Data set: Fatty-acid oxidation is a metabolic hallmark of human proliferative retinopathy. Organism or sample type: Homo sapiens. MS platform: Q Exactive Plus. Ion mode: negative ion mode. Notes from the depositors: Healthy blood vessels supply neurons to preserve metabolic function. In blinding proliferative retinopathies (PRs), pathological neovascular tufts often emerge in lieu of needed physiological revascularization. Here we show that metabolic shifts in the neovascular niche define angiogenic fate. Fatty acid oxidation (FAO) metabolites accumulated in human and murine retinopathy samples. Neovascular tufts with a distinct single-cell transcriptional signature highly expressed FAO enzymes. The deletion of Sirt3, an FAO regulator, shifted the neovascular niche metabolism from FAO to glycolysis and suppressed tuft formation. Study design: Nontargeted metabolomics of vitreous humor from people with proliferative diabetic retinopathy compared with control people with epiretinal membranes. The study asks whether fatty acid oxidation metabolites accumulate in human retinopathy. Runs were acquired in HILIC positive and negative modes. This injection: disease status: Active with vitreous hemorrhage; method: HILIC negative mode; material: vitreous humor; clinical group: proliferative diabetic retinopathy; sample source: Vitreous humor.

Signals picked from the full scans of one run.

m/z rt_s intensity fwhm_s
175.037 148 2.0e5 5
221.067 148 2.4e5 11
226.075 148 2.0e5 6
96.977 148 1.5e5 9
199.171 148 1.4e5 6
131.084 149 2.8e5 6
76.970 149 1.7e6 4
113.802 149 1.4e5 6
304.053 149 5.9e5 10
359.120 149 3.3e5 8
283.139 149 2.8e5 6
472.179 149 3.9e5 8
73.029 149 1.7e5 1
342.159 150 1.4e6 8
155.002 150 6.2e5 15
130.083 150 5.4e5 8
311.154 150 4.8e5 7
181.060 150 4.8e5 9
225.062 150 4.2e5 9
130.083 150 3.8e5 4
318.068 150 3.6e5 6
156.103 150 2.4e5 5
184.096 150 2.1e5 6
213.094 150 2.1e5 7
117.019 150 1.5e5 2
100.934 150 6.3e5 12
175.051 150 2.4e5 3
76.970 151 1.4e6 1
125.024 151 1.7e5 13
212.067 151 9.8e5 4
179.048 152 2.3e5 3
310.126 152 2.1e5 5
195.114 152 1.5e5 5
76.970 152 1.5e6 1
179.050 152 1.8e5 2
130.090 153 7.2e5 1
130.094 153 3.0e5 9
212.061 154 1.9e5 3
212.067 154 1.1e6 3
119.017 154 8.1e5 28
283.114 154 6.5e5 6
155.002 154 6.4e5 19
100.934 154 6.1e5 28
141.001 154 1.7e5 4
152.044 154 3.1e5 11
201.124 155 1.9e5 5
112.052 155 1.8e5 14
109.996 156 2.3e5 15
76.970 156 1.6e6 9
212.067 156 9.0e5 2
175.035 156 2.5e5 18
175.037 156 2.3e5 4
212.083 156 4.7e5 11
232.979 157 4.5e5 38
173.958 157 1.4e6 37
196.994 157 4.0e5 40
174.955 158 1.1e6 35
188.971 158 6.7e5 40
160.912 158 4.4e5 58
292.891 158 1.5e5 8
254.020 158 1.5e5 5
246.940 158 5.7e5 37
156.944 158 2.4e5 13
174.962 158 2.3e5 19
117.075 159 7.9e5 2
246.995 159 2.1e5 23
253.021 159 1.3e6 39
175.051 159 2.4e5 8
125.018 159 2.4e5 9
197.032 159 2.4e5 20
188.978 159 1.7e5 12
232.925 160 1.2e6 34
119.017 160 7.7e5 4
220.119 160 5.5e5 11
257.070 160 1.6e5 10
287.044 160 1.5e5 12
330.998 160 2.1e5 18
256.236 160 1.6e5 46
292.946 160 1.5e5 12
130.087 160 1.6e6 3
155.947 160 3.9e5 37
116.067 160 2.5e5 4
234.921 160 1.8e5 11
110.993 160 1.5e5 8
175.035 161 2.5e5 4
156.944 161 2.6e5 5
227.202 161 1.4e5 19
95.980 161 1.9e5 8
233.924 162 2.2e5 14
208.935 162 2.0e5 14
180.053 162 4.3e5 6
249.038 162 2.7e5 16
71.014 162 1.8e5 6
285.047 162 1.8e6 41
212.061 162 3.1e5 4
76.970 163 1.4e6 2
130.087 163 9.0e5 1
421.227 163 2.2e5 3
356.175 163 1.4e5 2
290.037 163 8.6e5 6
247.041 163 6.6e5 34
304.053 163 3.9e5 6
154.062 163 3.3e5 7
175.051 163 3.0e5 4
175.036 163 2.6e5 5
140.047 163 2.6e5 7
353.201 163 1.9e5 4
141.011 163 1.7e5 6
141.022 163 1.4e5 3
342.159 163 1.2e6 6
395.144 163 5.2e5 5
274.060 163 3.1e5 14
260.064 163 2.0e5 6
73.089 163 1.7e5 4
329.147 164 2.3e5 5
175.051 164 2.3e5 3
296.135 164 3.9e5 6
156.064 164 2.3e5 6
130.087 164 7.8e5 2
212.086 164 5.1e5 43
343.163 164 2.2e5 5
328.144 164 1.7e6 6
175.037 164 2.7e5 2
76.970 165 1.2e6 6
255.133 165 5.3e5 5
170.080 165 4.1e5 6
156.944 165 2.5e5 7
201.136 165 2.0e5 8
286.046 165 1.6e5 17
100.533 165 1.4e5 6
280.078 165 1.8e5 7
471.268 165 4.6e5 3
514.303 165 1.5e5 3
309.174 166 3.6e5 3
212.065 166 6.2e5 31
653.304 166 2.0e5 3
464.269 166 1.7e5 3
127.001 166 6.8e5 5
351.094 167 2.9e5 17
175.050 167 2.4e5 6
114.056 167 1.5e6 2
141.011 167 2.5e5 3
71.014 167 1.6e5 4
130.087 167 6.1e5 3
157.033 168 1.9e5 48
365.110 168 2.4e5 5
168.963 168 1.1e6 7
293.180 168 3.9e5 3
119.017 168 8.9e5 10
254.961 168 2.4e5 23
146.966 169 1.8e5 8
260.956 169 1.4e5 4
127.001 169 1.3e6 3
71.014 169 1.4e5 2
383.120 169 1.6e5 19
117.001 170 2.0e5 22
202.054 170 1.5e5 13
265.148 170 1.1e6 4
194.057 170 5.0e5 31
205.054 170 2.3e5 20
137.036 170 1.9e5 29
127.001 170 1.5e6 2
99.006 170 9.9e5 5
233.046 170 2.3e5 7
127.051 171 4.6e5 2
247.062 171 1.5e5 4
120.425 171 1.4e5 6
130.087 171 5.4e5 14
102.056 171 1.3e6 3
184.059 172 3.3e5 6
416.270 172 3.2e5 12
267.091 172 2.4e5 25
211.010 172 2.2e5 23
291.102 172 1.9e5 11
171.139 172 1.6e5 9
173.068 172 1.5e5 3
132.067 172 2.3e5 7
432.265 172 2.2e5 10
124.004 172 1.4e5 2
102.056 172 1.3e6 4
271.085 172 1.3e6 30
76.970 172 7.7e5 3
326.128 172 2.8e5 5
263.107 172 2.1e5 11
461.291 172 1.4e5 6
175.051 172 2.5e5 6
220.065 172 2.4e5 13
459.313 172 1.8e5 9
197.063 172 1.7e5 6
136.991 172 1.6e5 1
94.981 173 1.7e6 3
177.040 173 1.1e6 12
178.963 173 2.6e5 4
257.070 173 4.7e5 7
493.318 173 3.1e5 10
201.026 173 2.2e5 26
99.006 173 1.5e6 4
475.307 173 2.1e5 9
221.085 173 1.5e5 3
127.051 174 1.6e6 4
158.912 174 4.3e5 49
391.239 174 1.6e5 8
250.145 174 8.8e5 4
390.255 174 3.2e5 12
497.313 174 2.2e5 5
334.144 174 2.0e5 9
278.062 174 1.9e5 6
406.250 174 1.7e5 9
506.302 174 1.7e5 9
340.144 174 1.6e5 5
339.200 174 2.5e5 4
420.265 174 1.6e5 8
448.260 174 1.6e5 8
178.087 175 2.9e5 29
100.497 175 2.0e5 9
85.027 175 2.0e5 4
168.064 175 2.4e5 6
434.300 175 2.9e5 12
435.276 175 2.1e5 9
250.108 175 1.8e5 21
418.249 175 1.4e5 7
510.296 175 1.4e5 2
182.044 175 2.2e5 5
122.022 175 2.1e5 5
105.989 175 1.8e5 2
360.066 175 1.3e5 4
449.292 176 5.6e5 12
325.185 176 4.4e5 4
176.984 176 5.8e5 19
117.001 176 2.0e5 7
253.075 176 3.9e5 20
364.239 176 3.4e5 14
414.254 176 3.1e5 13
463.307 176 3.1e5 13
537.343 176 2.8e5 12
175.051 176 2.3e5 2
289.073 176 2.0e5 8
212.061 176 1.8e5 4
195.051 177 2.9e5 25
481.318 177 2.3e5 10
306.149 177 1.7e5 6
148.999 177 1.6e5 3
554.372 177 1.5e5 8
235.112 177 2.2e5 8
209.055 177 6.7e5 7
174.059 177 2.7e5 16
109.004 177 1.6e5 4
492.286 178 2.8e5 10
581.371 178 1.7e5 4
291.058 178 1.4e5 4
229.054 178 5.8e5 3
311.169 178 5.0e5 4
499.328 178 3.0e5 11
508.317 178 2.8e5 12
141.006 178 2.6e5 4
526.346 178 2.1e5 11
175.051 178 2.0e5 2
286.105 178 2.4e5 13
551.359 178 2.0e5 12
257.046 179 8.3e5 64
425.292 179 3.4e5 11
512.331 179 3.3e5 16
142.023 179 3.2e5 3
408.284 179 3.2e5 12
216.031 179 2.5e5 4
71.014 179 1.4e5 1
141.011 179 1.6e6 5
202.052 179 3.8e5 4
297.153 179 2.3e5 4
317.021 179 2.2e5 11
235.018 179 1.8e5 6
299.117 180 6.8e5 15
312.050 180 6.4e5 5
245.013 180 2.2e5 2
100.040 180 1.9e5 3
171.028 180 1.3e5 4
208.073 180 9.9e5 78
194.053 180 3.6e5 30
374.131 180 3.5e5 4
169.017 180 3.2e5 26
360.116 180 3.0e5 5
476.056 180 2.6e5 2
220.065 180 1.7e5 1
319.077 180 1.5e5 2
394.054 180 3.7e5 4
468.286 180 3.5e5 13
467.302 180 3.1e5 12
246.981 180 2.4e5 11
482.302 180 2.1e5 9
175.051 180 2.0e5 2
439.307 180 1.6e5 6
278.154 180 1.5e5 9
293.176 180 1.5e5 2
486.316 180 1.4e5 2
442.271 180 1.4e5 2
114.025 180 1.3e5 6
385.009 181 2.4e5 10
617.350 181 1.6e5 2
558.061 181 1.3e5 2
143.991 181 1.9e5 8
140.997 181 1.4e5 3
339.050 181 1.6e5 4
130.051 181 2.7e5 1
489.284 182 1.9e5 2
141.002 182 1.6e5 3
328.985 182 1.5e5 1
101.024 182 2.2e5 2
173.093 182 6.0e5 6
212.067 182 3.7e5 4
171.139 182 1.7e5 2
567.028 182 1.5e5 2
255.096 183 2.5e5 2
212.002 183 2.9e5 3
207.078 183 2.7e5 3
289.081 183 2.4e5 4
303.005 183 2.3e5 9
204.981 183 2.0e5 3
83.011 183 1.5e5 4
284.019 183 1.4e5 2
376.144 183 1.7e5 2
390.159 183 1.5e5 4
279.996 183 1.4e5 2
247.078 184 7.8e5 5
100.946 184 5.6e5 4
190.051 184 4.2e5 4
286.067 184 1.4e5 4
98.949 184 1.7e6 4
410.081 184 8.8e5 5
266.067 184 2.5e5 3
218.080 184 2.1e5 5
239.129 184 1.9e5 2
180.973 184 1.7e5 2
656.093 184 1.6e5 2
193.951 184 2.5e5 4
331.000 184 2.2e5 2
328.078 185 1.3e6 5
492.084 185 5.7e5 5
358.995 185 4.0e5 4
325.058 185 2.7e5 3
440.998 185 2.4e5 3
579.316 185 1.6e5 3
339.073 185 1.4e5 3
300.047 185 6.8e5 3
276.992 185 5.7e5 4
152.978 185 3.9e5 3
226.979 185 2.8e5 3
574.088 185 2.5e5 5
204.971 185 1.6e5 2
224.016 185 8.1e5 3
147.045 185 7.6e5 5
154.974 185 6.5e5 3
166.994 185 4.5e5 4
275.101 185 3.3e5 4
565.301 185 2.9e5 2
130.029 185 2.6e5 3
236.981 185 2.4e5 3
411.085 185 1.7e5 3
649.033 185 1.6e5 2
130.051 185 8.9e5 7
232.059 185 2.5e5 5
368.071 185 1.6e5 4
150.999 186 3.1e5 5
128.033 186 2.1e5 3
329.082 186 1.9e5 4
539.284 186 1.8e5 3
553.299 186 1.6e5 2
212.054 186 4.9e5 5
206.997 186 2.9e5 3
300.112 186 2.2e5 3
303.005 186 2.1e5 2
234.984 186 4.2e5 4
456.045 186 2.2e5 4
322.982 186 1.4e5 2
381.010 186 1.4e5 2
334.050 187 1.6e6 6
252.047 187 1.3e6 6
374.043 187 3.3e5 4
141.001 187 2.9e5 2
135.031 187 2.6e5 4
142.049 187 2.4e5 4
156.028 187 2.9e5 4
417.057 187 2.2e5 3
210.036 187 1.7e5 2
365.268 187 1.4e6 5
498.056 187 7.5e5 6
89.044 187 5.9e5 4
580.060 187 4.5e5 5
292.039 187 2.2e5 5
481.318 187 2.0e5 2
199.070 188 4.5e5 5
529.274 188 2.7e5 3
117.001 188 1.5e5 2
526.346 188 1.5e5 2
138.023 188 2.7e5 2
416.053 188 1.3e6 6
107.050 188 7.0e5 3
269.010 188 6.3e5 4
314.128 188 2.5e5 4
432.265 188 1.7e5 2
142.026 188 1.4e5 2
